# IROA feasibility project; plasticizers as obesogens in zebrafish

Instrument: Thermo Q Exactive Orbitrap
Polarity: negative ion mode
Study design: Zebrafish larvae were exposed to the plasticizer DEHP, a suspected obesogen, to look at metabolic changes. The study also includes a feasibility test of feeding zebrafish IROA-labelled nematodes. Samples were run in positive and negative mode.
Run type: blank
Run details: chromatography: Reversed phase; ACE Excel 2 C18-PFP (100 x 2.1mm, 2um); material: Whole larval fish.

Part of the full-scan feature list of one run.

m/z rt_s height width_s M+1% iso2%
92.025 757 4.0e4 1 - -
195.139 757 2.4e4 3 - -
83.036 758 1.6e4 35 - -
255.197 758 5.9e4 4 16 -
301.097 759 1.5e4 3 - -
171.139 760 4.3e4 3 12 -
215.164 760 1.4e4 3 - -
379.175 761 1.7e4 2 - -
90.998 762 1.7e4 6 - -
297.152 762 4.1e4 4 22 -
329.233 763 2.9e4 3 - -
315.254 763 8.1e4 3 19 -
239.128 764 4.0e4 3 17 -
92.025 765 4.0e4 7 - -
92.007 766 6.3e4 25 - -
85.004 766 7.8e4 28 - -
351.133 766 3.8e4 2 20 32
378.155 766 2.1e4 2 23 -
497.139 766 1.8e4 3 24 -
429.151 766 4.3e4 3 21 -
329.153 766 4.1e4 2 22 27
114.990 766 2.7e4 196 - -
196.025 767 2.0e4 120 22 -
193.160 767 1.4e4 2 - -
90.998 767 1.8e4 7 - -
94.980 767 1.3e4 33 - -
383.241 767 1.7e4 3 28 -
297.047 768 2.1e4 3 - -
92.025 768 3.9e4 2 - -
93.008 768 2.7e4 15 - -
82.971 768 1.6e4 100 - -
91.022 768 4.4e4 3 - -
349.055 768 2.6e4 3 29 51
359.083 768 2.0e4 2 38 -
92.025 769 3.6e4 2 - -
335.052 771 4.3e4 2 18 -
92.025 771 3.5e4 6 - -
309.175 773 1.0e5 3 17 -
249.149 775 3.8e4 2 17 -
311.169 776 7.6e4 12 20 -
249.113 777 5.8e4 3 16 -
112.998 777 3.3e4 3 - -
93.008 777 2.6e4 31 - -
263.165 777 6.1e4 3 23 -
90.998 777 1.8e4 14 - -
383.241 778 8.6e4 3 22 -
92.025 778 3.4e4 2 - -
351.230 778 2.3e4 3 11 35
451.230 778 1.6e4 3 - -
285.206 779 2.5e4 3 10 -
92.025 779 3.2e4 3 - -
295.156 780 1.1e5 3 17 -
363.143 780 1.4e4 2 - -
353.199 780 5.7e4 3 21 -
140.986 781 5.1e4 333 - -
243.196 782 2.0e4 3 - -
92.025 784 3.3e4 5 - -
397.225 784 3.4e4 2 23 -
313.239 786 1.8e4 3 - -
269.213 786 1.4e4 3 - -
269.131 787 4.5e4 44 - -
421.227 787 2.5e4 3 23 -
233.155 787 1.8e4 3 28 -
92.025 788 3.1e4 3 - -
361.163 788 4.7e4 3 23 -
271.228 789 1.9e4 5 - -
224.093 791 7.9e4 3 13 -
266.104 791 1.4e4 3 - -
223.134 792 1.5e4 3 - -
92.025 793 3.5e4 5 - -
311.169 794 6.7e4 5 21 -
90.998 794 1.7e4 19 - -
413.156 794 2.7e4 2 24 -
345.169 795 6.7e4 2 21 -
94.925 795 1.4e4 33 - -
239.068 796 3.3e4 2 12 -
313.239 797 2.7e4 3 26 -
112.989 797 2.6e4 3 - -
92.025 798 3.6e4 6 - -
271.229 799 2.4e4 3 24 -
112.989 801 2.5e4 3 - -
83.036 802 1.5e4 39 - -
271.228 803 1.4e4 3 - -
92.025 803 3.6e4 10 - -
92.007 805 5.7e4 51 - -
325.184 806 6.5e4 14 23 3
92.928 807 3.3e4 26 - -
94.925 807 2.3e4 7 - -
92.928 808 1.6e4 9 - -
96.960 810 2.1e4 61 - -
112.998 810 3.6e4 1 - -
271.228 810 1.4e4 3 - -
293.179 811 7.3e4 4 19 -
112.989 811 2.7e4 6 - -
90.998 811 1.5e4 5 - -
345.133 812 4.9e4 2 20 -
92.025 813 3.8e4 6 - -
221.154 814 1.4e4 3 - -
430.871 815 1.6e4 2 - -
472.880 815 1.4e4 2 - -
